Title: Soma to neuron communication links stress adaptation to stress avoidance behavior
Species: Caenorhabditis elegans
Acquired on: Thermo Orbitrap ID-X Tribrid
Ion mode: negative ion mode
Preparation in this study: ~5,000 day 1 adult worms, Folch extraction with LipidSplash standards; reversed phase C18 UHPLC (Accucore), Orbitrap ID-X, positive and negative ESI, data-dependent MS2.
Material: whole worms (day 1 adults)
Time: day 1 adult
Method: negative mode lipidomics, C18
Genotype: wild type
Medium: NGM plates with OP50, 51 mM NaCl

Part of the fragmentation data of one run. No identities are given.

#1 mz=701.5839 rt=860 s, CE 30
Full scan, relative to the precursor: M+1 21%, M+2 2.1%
[133.2783,92] [134.6477,100] [232.2112,88] [259.8957,93]

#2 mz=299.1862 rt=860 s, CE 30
[59.0139,92] [70.1005,25] [75.9161,23] [87.0090,57] [299.1890,100]

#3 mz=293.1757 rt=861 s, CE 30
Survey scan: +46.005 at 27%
[128.0092,37] [193.1599,100] [249.1858,72] [293.1780,65]

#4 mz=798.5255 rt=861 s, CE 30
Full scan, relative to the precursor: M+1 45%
[103.1403,6] [234.0002,5] [267.2324,100] [268.2368,8] [269.2490,30] [281.2511,7] [378.3135,5] [716.5276,28]

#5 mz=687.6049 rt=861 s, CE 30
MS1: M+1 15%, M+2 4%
[78.5308,48] [99.2980,49] [253.2185,60] [267.2334,100] [431.2494,56]

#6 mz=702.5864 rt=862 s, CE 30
[102.7866,99] [120.7458,82] [125.2855,80] [126.0297,100] [171.3344,89] [209.0169,91] [509.1203,96]

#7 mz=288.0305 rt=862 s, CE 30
[56.9639,2] [59.0138,100] [118.9474,2] [185.9629,4] [203.9724,14] [222.2003,2] [227.9731,13] [228.9817,5]

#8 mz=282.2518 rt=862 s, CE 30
[62.4988,7] [70.7320,7] [103.2361,7] [118.4468,8] [134.4040,8] [185.3694,7] [282.2519,100]

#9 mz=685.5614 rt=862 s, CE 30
[87.9551,72] [114.1981,75] [128.7974,73] [130.6686,68] [133.5316,70] [136.4590,61] [168.5739,66] [267.2351,100] [491.2508,67]

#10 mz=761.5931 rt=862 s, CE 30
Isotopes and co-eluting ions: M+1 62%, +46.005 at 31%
[90.1016,3] [121.0293,100] [168.0437,13] [169.0462,4] [171.7971,4] [175.0363,3] [267.2347,5] [430.8778,4] [496.8373,3]

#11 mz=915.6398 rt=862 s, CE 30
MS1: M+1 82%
[98.9771,6] [141.0168,100] [168.0438,11] [281.2490,11] [516.0306,6] [597.7001,7] [759.6014,31]

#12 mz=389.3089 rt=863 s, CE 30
[51.5815,4] [59.0138,100] [85.6997,4] [87.0091,5]

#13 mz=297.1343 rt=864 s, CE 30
[59.0138,100]

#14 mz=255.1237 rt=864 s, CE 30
[114.9426,100]

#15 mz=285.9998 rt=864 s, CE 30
[59.0139,100] [177.9600,24]

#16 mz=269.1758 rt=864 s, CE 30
[223.8120,46] [269.1772,100]

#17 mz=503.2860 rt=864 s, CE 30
[59.0138,100] [112.9863,52] [201.9401,34] [342.8170,36] [355.8734,36]

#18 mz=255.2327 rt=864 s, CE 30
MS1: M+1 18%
[87.0086,1] [255.2326,100]

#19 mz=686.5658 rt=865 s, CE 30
[239.2018,100] [239.2302,9] [300.8932,5] [464.3184,11]

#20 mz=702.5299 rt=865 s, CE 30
[140.0113,100] [296.6786,76] [522.5196,76] [668.8712,64]

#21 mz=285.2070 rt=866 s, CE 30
[59.0139,100] [132.9098,25]

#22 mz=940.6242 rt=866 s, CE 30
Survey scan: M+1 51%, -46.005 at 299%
[100.6741,10] [116.6770,8] [118.8519,8] [141.0168,100] [150.5566,8] [207.4131,8] [711.3324,8]

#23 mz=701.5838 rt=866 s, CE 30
[104.7538,47] [140.0115,100] [175.6912,46] [210.8984,53] [429.5418,51] [619.9932,65]

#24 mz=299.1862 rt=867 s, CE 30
[59.0139,71] [78.9004,29] [87.0086,40] [113.0611,41] [217.0036,68] [299.1892,100]

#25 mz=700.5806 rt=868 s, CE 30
[97.6775,79] [98.6586,77] [118.6578,79] [140.0121,100] [175.5791,93] [302.6480,89]

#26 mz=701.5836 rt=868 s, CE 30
[140.0110,100] [366.8581,19] [600.6794,19]

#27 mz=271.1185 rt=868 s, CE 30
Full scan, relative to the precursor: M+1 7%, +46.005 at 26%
[59.0138,33] [75.0777,23] [87.0089,39] [162.8440,20] [162.9835,22] [183.1040,32] [213.1510,36] [271.1205,100]

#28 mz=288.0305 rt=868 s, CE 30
[59.0138,100] [70.0611,1] [176.8911,2] [185.9631,5] [203.9734,12] [204.0109,2] [227.9729,13] [228.9815,4] [229.9935,2] [243.9404,1]

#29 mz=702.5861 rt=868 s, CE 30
[140.0121,100] [599.3002,54]

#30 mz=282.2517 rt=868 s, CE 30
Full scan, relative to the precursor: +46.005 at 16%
[52.3409,8] [60.2972,6] [71.9357,7] [131.3791,7] [148.6196,7] [152.2453,7] [282.2519,100]

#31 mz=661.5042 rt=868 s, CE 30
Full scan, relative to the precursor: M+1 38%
[81.1495,97] [85.0132,100] [134.6887,95] [166.1828,90] [220.6399,91] [655.5961,94]

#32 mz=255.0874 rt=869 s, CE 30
[87.0091,100]

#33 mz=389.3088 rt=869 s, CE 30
[59.0138,100] [59.9067,4] [87.0089,9] [110.9367,4]

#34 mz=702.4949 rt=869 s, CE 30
[140.1248,81] [153.8114,82] [230.8457,100]

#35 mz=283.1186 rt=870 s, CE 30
[99.0450,100]

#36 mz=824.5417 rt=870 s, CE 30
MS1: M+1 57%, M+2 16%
[140.0126,4] [279.1933,4] [279.2329,100] [280.2366,3] [281.2495,6] [283.2640,32] [283.3005,2] [295.2669,2] [325.3152,2] [451.1391,2] [480.3112,5] [742.5378,18] [743.5482,2]

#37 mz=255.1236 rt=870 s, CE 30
[217.9707,77] [255.1230,100]

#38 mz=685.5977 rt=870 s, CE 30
[160.3389,11] [167.7729,11] [239.2019,100] [446.5526,11]

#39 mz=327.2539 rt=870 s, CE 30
[57.0351,20] [59.0139,44] [60.9391,16] [63.9379,16] [159.9447,16] [327.2572,100]

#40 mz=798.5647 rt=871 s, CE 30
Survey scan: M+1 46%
[111.0353,8] [144.8727,8] [159.1218,7] [281.2487,100] [403.2617,81] [594.1650,8] [628.3173,9] [693.5829,8] [798.5743,53]

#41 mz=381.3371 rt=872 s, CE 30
[59.2821,14] [70.4649,14] [88.4108,14] [167.1535,13] [232.4264,14] [276.5841,14] [381.3340,100]

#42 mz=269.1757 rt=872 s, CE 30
[256.1312,45] [269.1782,100]

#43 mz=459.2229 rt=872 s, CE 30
[59.0139,100] [94.9167,19] [99.0453,24] [113.0609,26] [459.2269,57]

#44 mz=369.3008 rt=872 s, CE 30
[59.0139,27] [99.0089,17] [204.1990,17] [252.9620,20] [300.6818,19] [369.3058,100]

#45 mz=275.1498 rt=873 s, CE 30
[59.0137,82] [68.0890,30] [99.0453,38] [228.2828,51] [275.1520,100]

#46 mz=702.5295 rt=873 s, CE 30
[158.9749,100] [191.0618,84] [346.4905,83]

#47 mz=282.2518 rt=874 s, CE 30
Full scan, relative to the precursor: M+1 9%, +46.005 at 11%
[51.1888,6] [55.2598,7] [60.7592,7] [67.3623,7] [69.4299,7] [74.1741,7] [101.4923,7] [185.6456,8] [282.2522,100]

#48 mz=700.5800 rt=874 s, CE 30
[99.1077,13] [186.0131,13] [241.2181,100] [242.2223,15] [351.2271,12] [389.2687,13] [450.8395,14]

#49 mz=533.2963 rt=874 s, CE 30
[59.0140,94] [61.9884,46] [97.0659,100] [113.0606,49] [169.1294,46]

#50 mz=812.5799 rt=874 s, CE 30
[133.0344,1] [140.0116,3] [196.0386,3] [269.2488,31] [269.2860,2] [270.2526,2] [281.2157,2] [281.2486,100] [282.2531,6] [309.2803,2] [466.2975,4] [536.0308,1] [730.5406,15] [812.5826,6]

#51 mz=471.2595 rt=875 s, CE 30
[59.0139,100] [72.9018,24] [75.0391,26] [186.9729,25] [244.7341,31]

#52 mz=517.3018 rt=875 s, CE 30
[59.0138,100] [90.3414,27] [91.2077,30] [125.8646,27] [413.3976,29]

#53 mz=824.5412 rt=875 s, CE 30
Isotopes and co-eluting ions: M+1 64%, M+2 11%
[107.0149,3] [107.9139,2] [113.9371,3] [270.2682,2] [279.1936,3] [279.2044,2] [279.2330,100] [280.2396,3] [283.2643,27] [303.9622,2] [305.2484,8] [480.3116,6] [742.5405,18] [743.5483,4]

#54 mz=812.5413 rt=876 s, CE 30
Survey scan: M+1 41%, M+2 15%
[139.1152,1] [140.0125,2] [196.0367,1] [259.2488,1] [269.2485,35] [281.2154,2] [281.2486,100] [282.2541,4] [430.8375,2] [466.2911,3] [730.5389,20]

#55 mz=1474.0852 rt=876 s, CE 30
[269.2494,42] [270.2523,8] [279.2328,100] [279.2687,7] [280.2374,25] [281.2489,83] [282.2531,17] [283.2640,40] [284.2716,6] [355.3096,5] [514.8603,7] [724.5353,6] [730.5438,21] [731.5472,17] [742.5441,23] [743.5493,20]

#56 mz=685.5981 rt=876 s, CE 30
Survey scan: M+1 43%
[162.5090,82] [223.6412,78] [239.2018,100] [239.9708,79]

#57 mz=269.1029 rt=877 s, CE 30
[268.2366,10] [269.1043,9] [269.1409,13] [269.1774,18] [269.2129,69] [269.2492,100]

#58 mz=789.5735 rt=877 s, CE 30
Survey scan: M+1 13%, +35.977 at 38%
[89.0247,8] [264.8611,5] [281.2484,72] [281.2802,6] [282.2516,100] [282.2900,6] [283.2561,68] [284.2596,8] [295.2637,8] [524.3278,9] [789.5757,46]

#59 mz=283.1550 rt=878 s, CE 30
[239.1664,100]

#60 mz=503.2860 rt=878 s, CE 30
[59.0138,100] [69.0444,30] [103.9376,27] [307.7443,35]

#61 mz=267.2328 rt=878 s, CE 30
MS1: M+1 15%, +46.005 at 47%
[263.7155,8] [267.2327,100]

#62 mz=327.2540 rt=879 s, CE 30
[59.0139,65] [113.0605,24] [309.2447,28] [327.2574,100]

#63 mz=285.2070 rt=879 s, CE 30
[59.0139,83] [60.9107,24] [73.0292,30] [87.0085,31] [285.2098,100]
